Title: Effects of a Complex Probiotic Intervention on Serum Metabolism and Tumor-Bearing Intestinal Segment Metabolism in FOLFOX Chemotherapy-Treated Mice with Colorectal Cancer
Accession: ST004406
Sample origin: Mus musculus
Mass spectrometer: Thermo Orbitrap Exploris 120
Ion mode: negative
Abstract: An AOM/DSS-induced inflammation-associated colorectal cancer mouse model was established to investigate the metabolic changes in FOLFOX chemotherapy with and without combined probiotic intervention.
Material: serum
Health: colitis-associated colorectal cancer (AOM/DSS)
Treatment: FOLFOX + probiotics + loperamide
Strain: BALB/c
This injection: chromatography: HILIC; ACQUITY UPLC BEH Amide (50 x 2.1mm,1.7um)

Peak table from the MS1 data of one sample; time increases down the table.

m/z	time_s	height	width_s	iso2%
309.057	156	3.5e4	8	-
165.068	156	3.4e4	3	-
279.046	156	2.7e4	7	-
160.061	156	2.0e6	3	-
228.083	156	4.4e5	3	-
356.152	156	2.2e5	3	-
147.045	156	1.5e5	5	-
327.191	156	1.4e5	3	-
143.991	156	8.5e4	9	-
216.087	156	6.8e4	8	-
265.022	156	4.7e4	3	-
204.012	156	3.6e4	3	-
217.052	156	2.5e4	8	-
283.077	157	1.2e6	5	16
385.160	157	6.8e5	3	-
307.083	157	5.1e5	5	-
330.166	157	3.5e5	3	-
214.108	157	3.0e5	6	-
366.202	157	2.9e5	3	-
159.041	157	2.6e5	7	-
369.177	157	2.3e5	3	-
340.124	157	2.3e5	3	-
102.038	157	2.3e5	11	-
299.097	157	1.8e5	4	-
278.087	157	1.5e5	5	-
288.060	157	1.5e5	3	-
175.097	157	1.2e5	3	-
364.280	157	1.2e5	3	-
427.171	157	8.6e4	3	-
286.964	157	7.9e4	3	-
241.038	157	7.5e4	4	-
342.158	157	7.5e4	3	-
174.076	157	7.2e4	4	-
262.092	157	7.0e4	5	-
301.059	157	6.8e4	3	-
205.028	157	6.5e4	7	-
114.019	157	6.2e4	6	-
335.078	157	6.0e4	5	-
249.025	157	5.8e4	11	-
225.064	157	5.5e4	5	-
215.064	157	5.4e4	4	-
304.033	157	5.3e4	3	-
225.108	157	4.2e4	3	-
157.025	157	4.1e4	7	-
198.089	157	3.7e4	3	-
342.118	157	3.4e4	4	-
163.024	157	3.3e4	6	-
156.066	157	3.3e4	7	-
365.119	157	3.3e4	3	-
261.040	157	2.6e4	5	-
131.090	158	1.6e6	4	-
119.035	158	1.4e6	4	-
310.150	158	4.5e5	4	-
288.075	158	3.3e5	5	-
333.058	158	3.3e5	3	-
293.207	158	3.2e5	3	-
212.090	158	3.1e5	5	-
252.062	158	3.1e5	7	-
256.058	158	2.6e5	4	-
383.145	158	2.4e5	3	-
319.090	158	2.4e5	3	-
158.082	158	2.1e5	3	-
365.088	158	2.0e5	5	-
87.020	158	2.0e5	5	-
197.092	158	1.4e5	10	-
410.097	158	1.2e5	3	-
313.169	158	1.2e5	4	-
228.063	158	1.1e5	5	-
237.972	158	1.1e5	3	-
234.998	158	1.1e5	3	-
99.008	158	1.1e5	5	-
269.087	158	1.1e5	5	-
236.104	158	1.1e5	7	-
248.092	158	1.0e5	10	-
258.055	158	9.3e4	4	-
294.178	158	8.8e4	7	-
232.064	158	8.8e4	7	-
379.067	158	7.2e4	2	-
359.148	158	6.4e4	4	-
288.962	158	6.3e4	3	-
220.082	158	6.1e4	4	-
364.091	158	5.0e4	4	-
173.048	158	4.6e4	5	-
253.946	158	4.5e4	3	-
208.118	158	4.5e4	3	-
383.063	158	4.3e4	4	-
255.071	158	4.1e4	3	-
374.144	158	4.0e4	4	-
361.071	158	3.6e4	4	-
88.004	158	3.5e4	6	-
380.099	158	3.4e4	5	-
102.031	158	3.1e4	13	-
320.078	158	3.0e4	4	-
225.795	158	2.7e4	10	-
377.155	158	2.5e4	3	-
179.055	158	1.9e6	5	-
189.066	158	1.3e6	5	-
109.040	158	4.4e5	12	-
277.073	158	2.6e5	6	-
165.033	158	1.4e5	3	-
